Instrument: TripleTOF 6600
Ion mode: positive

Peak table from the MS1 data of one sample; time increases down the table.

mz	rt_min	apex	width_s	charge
623.010	7.93	1.9e3	3	3
693.155	7.96	1.6e3	9	3
692.988	7.96	1.5e3	4	3
831.987	7.96	1.3e3	4	-
650.516	7.97	4.6e3	4	2
781.706	7.97	4.2e3	4	3
650.266	7.97	4.0e3	4	2
637.036	7.97	2.3e3	4	2
637.287	7.97	2.0e3	4	2
650.016	7.97	1.9e3	4	-
636.787	7.97	1.5e3	4	-
853.370	7.97	1.1e3	4	3
514.222	7.99	9.6e3	5	-
571.798	7.99	8.3e3	4	2
571.548	7.99	7.7e3	4	2
855.697	7.99	7.1e3	4	3
645.766	7.99	6.5e3	5	-
514.422	7.99	6.5e3	4	-
517.218	7.99	5.8e3	4	1
517.016	7.99	5.3e3	4	1
517.417	7.99	4.5e3	4	1
651.763	7.99	4.4e3	5	2
511.025	7.99	4.3e3	4	-
651.513	7.99	4.1e3	5	2
581.286	7.99	4.0e3	4	-
511.225	7.99	4.0e3	5	-
863.026	7.99	3.8e3	4	3
514.623	7.99	3.7e3	5	-
655.756	7.99	3.2e3	5	2
581.035	7.99	3.2e3	4	2
577.293	7.99	3.2e3	4	2
655.506	7.99	3.0e3	5	2
860.691	7.99	3.0e3	5	3
868.354	7.99	2.9e3	5	3
517.617	7.99	2.9e3	5	1
511.426	7.99	2.8e3	4	-
577.043	7.99	2.8e3	4	2
510.827	7.99	2.5e3	3	1
788.022	7.99	2.5e3	4	3
585.028	7.99	2.3e3	3	2
